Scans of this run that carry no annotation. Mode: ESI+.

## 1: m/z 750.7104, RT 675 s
|mass|INTENSITY|
|-----|-----|
|254.820|18|
|372.736|34|
|374.734|57|
|425.735|27|
|427.731|29|
|428.696|31|
|430.695|83|
|432.693|100|
|434.687|26|
|481.698|20|
|483.697|29|
|486.658|27|
|487.689|21|
|488.652|38|

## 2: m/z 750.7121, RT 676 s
|mass|INTENSITY|
|-----|-----|
|256.821|20|
|369.779|20|
|372.740|29|
|374.734|38|
|376.735|26|
|427.739|19|
|428.701|57|
|429.738|36|
|430.696|100|
|432.694|55|
|482.733|29|
|483.699|19|
|486.659|19|
|488.656|24|

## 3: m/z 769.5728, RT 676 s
|mass|INTENSITY|
|-----|-----|
|254.822|52|
|256.821|100|
|314.777|68|
|430.695|71|
|432.696|32|
|434.688|35|
|488.660|28|
|492.651|41|
|544.614|31|
|546.610|41|
|548.610|32|
|552.605|31|
|606.569|31|
|608.567|71|

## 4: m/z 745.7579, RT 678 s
|mass|INTENSITY|
|-----|-----|
|256.819|20|
|314.782|19|
|316.767|22|
|367.782|38|
|369.781|24|
|370.739|52|
|371.775|24|
|372.740|100|
|374.735|49|
|425.739|61|
|428.697|43|
|430.698|30|
|432.697|26|
|480.748|25|

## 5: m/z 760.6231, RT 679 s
|mass|INTENSITY|
|-----|-----|
|254.818|41|
|256.818|42|
|372.745|34|
|374.730|36|
|430.694|55|
|432.690|70|
|436.684|31|
|486.660|27|
|488.651|66|
|490.653|100|
|544.612|28|
|546.613|66|
|548.614|62|
|550.601|52|

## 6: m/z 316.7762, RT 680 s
|mass|INTENSITY|
|-----|-----|
|81.068|32|
|82.944|39|
|107.055|32|
|120.039|32|
|140.903|37|
|147.008|44|
|149.055|33|
|194.097|38|
|200.857|44|
|256.117|100|
|257.138|29|
|272.145|44|
|273.157|29|
|315.174|32|

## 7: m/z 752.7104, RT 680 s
|mass|INTENSITY|
|-----|-----|
|370.742|17|
|372.737|23|
|374.732|39|
|376.730|23|
|428.700|23|
|429.737|19|
|430.695|82|
|432.691|100|
|434.688|41|
|483.701|19|
|485.702|12|
|486.656|28|
|487.697|15|
|488.652|36|

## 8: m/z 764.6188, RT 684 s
|mass|INTENSITY|
|-----|-----|
|254.821|29|
|256.819|35|
|374.731|30|
|428.695|47|
|430.695|33|
|432.697|66|
|434.690|34|
|488.655|49|
|490.650|100|
|546.612|27|
|548.609|51|
|550.607|51|
|552.606|42|
|606.566|44|

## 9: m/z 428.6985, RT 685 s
|mass|INTENSITY|
|-----|-----|
|80.949|39|
|105.001|32|
|108.077|34|
|151.009|32|
|157.158|33|
|196.864|100|
|224.855|36|
|244.082|41|
|245.068|29|
|254.823|43|
|256.076|32|
|256.818|33|
|371.153|37|
|374.294|32|

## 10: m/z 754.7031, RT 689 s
|mass|INTENSITY|
|-----|-----|
|374.734|31|
|432.695|34|
|434.688|76|
|483.703|35|
|485.697|25|
|486.657|53|
|487.695|54|
|488.655|100|
|538.714|48|
|540.692|26|
|541.660|46|
|543.654|36|
|544.616|34|
|546.611|30|

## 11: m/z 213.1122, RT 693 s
|mass|INTENSITY|
|-----|-----|
|104.048|18|
|107.059|12|
|117.041|14|
|131.060|21|
|143.076|18|
|145.076|12|
|169.068|15|
|170.096|14|
|172.085|13|
|173.092|29|
|174.075|13|
|196.098|14|
|199.113|13|
|213.112|100|

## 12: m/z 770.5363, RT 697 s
|mass|INTENSITY|
|-----|-----|
|196.865|47|
|254.824|96|
|256.820|95|
|258.819|42|
|372.741|56|
|376.732|42|
|428.698|38|
|430.699|100|
|432.695|75|
|434.693|55|
|490.651|77|
|546.613|38|
|548.611|43|
|608.570|66|

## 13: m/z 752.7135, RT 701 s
|mass|INTENSITY|
|-----|-----|
|256.819|16|
|283.266|14|
|372.738|60|
|376.731|18|
|428.703|24|
|430.694|68|
|432.692|100|
|434.691|49|
|483.700|17|
|486.654|50|
|487.694|13|
|488.657|57|
|490.654|27|
|541.660|14|

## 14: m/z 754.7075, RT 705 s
|mass|INTENSITY|
|-----|-----|
|254.826|37|
|256.816|26|
|372.737|23|
|374.734|29|
|376.728|19|
|428.701|22|
|430.697|70|
|432.694|90|
|434.692|37|
|436.699|19|
|486.659|27|
|488.657|100|
|490.653|55|
|544.612|22|

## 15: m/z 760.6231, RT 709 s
|mass|INTENSITY|
|-----|-----|
|196.867|30|
|254.824|25|
|256.819|41|
|372.738|37|
|374.733|42|
|378.733|29|
|428.704|28|
|430.696|51|
|430.752|32|
|432.693|38|
|490.653|100|
|546.611|94|
|548.609|58|
|550.611|43|

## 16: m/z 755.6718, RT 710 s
|mass|INTENSITY|
|-----|-----|
|254.823|35|
|256.821|17|
|372.737|19|
|428.700|29|
|430.696|38|
|432.694|42|
|434.693|38|
|485.705|18|
|486.662|35|
|487.690|24|
|488.654|100|
|490.652|65|
|544.612|29|
|546.616|25|

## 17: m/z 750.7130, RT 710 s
|mass|INTENSITY|
|-----|-----|
|196.864|39|
|254.823|30|
|256.824|32|
|372.739|40|
|374.736|52|
|376.740|36|
|378.719|32|
|428.696|49|
|429.738|42|
|430.697|100|
|432.692|58|
|483.697|60|
|486.659|53|
|488.662|32|

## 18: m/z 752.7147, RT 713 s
|mass|INTENSITY|
|-----|-----|
|254.830|29|
|256.819|46|
|314.779|28|
|372.741|31|
|374.734|28|
|376.733|30|
|428.696|30|
|430.698|100|
|432.692|70|
|434.692|45|
|485.700|27|
|486.659|44|
|488.656|63|
|490.651|51|

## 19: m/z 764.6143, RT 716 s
|mass|INTENSITY|
|-----|-----|
|198.861|31|
|254.823|38|
|374.734|31|
|428.692|27|
|430.693|47|
|432.691|37|
|434.691|49|
|488.650|29|
|546.612|48|
|548.609|62|
|550.606|100|
|552.601|45|
|602.577|29|
|606.563|52|

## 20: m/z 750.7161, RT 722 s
|mass|INTENSITY|
|-----|-----|
|256.818|22|
|370.743|25|
|372.736|48|
|376.734|33|
|425.737|25|
|427.740|22|
|428.700|46|
|429.729|23|
|430.696|100|
|432.695|54|
|434.689|34|
|483.705|21|
|486.659|25|
|488.655|37|

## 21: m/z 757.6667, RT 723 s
|mass|INTENSITY|
|-----|-----|
|254.823|24|
|256.818|23|
|312.777|20|
|314.779|29|
|428.697|38|
|430.696|46|
|432.693|57|
|434.695|18|
|436.681|45|
|486.660|16|
|488.655|100|
|544.621|18|
|546.614|56|
|548.613|55|

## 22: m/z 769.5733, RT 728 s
|mass|INTENSITY|
|-----|-----|
|198.861|55|
|254.823|93|
|256.821|100|
|258.814|62|
|314.780|62|
|370.741|45|
|372.739|68|
|374.734|45|
|376.733|45|
|428.697|47|
|430.696|66|
|432.695|63|
|490.651|59|
|606.572|74|

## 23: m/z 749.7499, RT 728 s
|mass|INTENSITY|
|-----|-----|
|256.819|23|
|370.737|30|
|372.736|57|
|374.731|41|
|427.741|31|
|428.701|66|
|429.742|22|
|430.697|100|
|432.689|100|
|436.685|23|
|483.700|45|
|485.702|26|
|486.662|23|
|490.663|23|

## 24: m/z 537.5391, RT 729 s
|mass|INTENSITY|
|-----|-----|
|130.162|10|
|249.113|12|
|254.245|17|
|256.827|10|
|281.300|34|
|282.281|100|
|282.330|11|
|283.279|29|
|299.305|23|
|300.311|24|
|310.299|10|
|311.298|10|
|313.894|11|
|396.187|11|

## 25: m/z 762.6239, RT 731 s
|mass|INTENSITY|
|-----|-----|
|256.818|37|
|372.742|45|
|378.730|27|
|430.698|45|
|432.697|56|
|434.691|30|
|488.659|47|
|490.651|59|
|546.617|78|
|548.608|100|
|550.607|70|
|602.587|27|
|604.567|39|
|606.556|53|

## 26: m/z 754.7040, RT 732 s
|mass|INTENSITY|
|-----|-----|
|256.819|34|
|370.745|23|
|376.726|25|
|428.698|43|
|430.699|91|
|432.693|100|
|434.688|46|
|436.684|27|
|485.692|42|
|486.662|73|
|488.657|95|
|490.655|90|
|544.617|28|
|546.618|25|

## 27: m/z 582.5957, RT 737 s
|mass|INTENSITY|
|-----|-----|
|140.922|13|
|147.013|13|
|170.967|11|
|188.031|15|
|200.865|11|
|233.027|15|
|256.254|12|
|281.294|20|
|281.335|15|
|282.280|100|
|283.285|17|
|299.303|50|
|344.225|12|
|430.962|15|

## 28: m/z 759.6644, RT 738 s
|mass|INTENSITY|
|-----|-----|
|196.865|35|
|256.821|30|
|314.779|19|
|374.736|28|
|428.702|17|
|430.692|27|
|432.698|32|
|488.655|35|
|489.690|23|
|490.653|100|
|492.654|50|
|546.617|74|
|548.615|43|
|550.609|24|

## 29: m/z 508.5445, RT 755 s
|mass|INTENSITY|
|-----|-----|
|98.916|12|
|140.900|13|
|147.013|14|
|189.068|12|
|197.027|15|
|213.883|11|
|234.073|13|
|256.261|21|
|274.064|14|
|282.282|12|
|317.161|12|
|384.810|12|
|471.172|12|
|508.545|100|

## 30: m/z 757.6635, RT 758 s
|mass|INTENSITY|
|-----|-----|
|256.818|34|
|258.817|29|
|370.741|23|
|428.692|24|
|430.695|35|
|432.692|48|
|434.692|41|
|486.661|23|
|488.652|79|
|490.651|100|
|492.652|51|
|544.615|29|
|546.616|37|
|548.611|38|

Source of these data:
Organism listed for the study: Porites
Acquired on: maXis
Method: maXis QTOF
Data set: Coral Interface Metabolomics
Tags: Coral
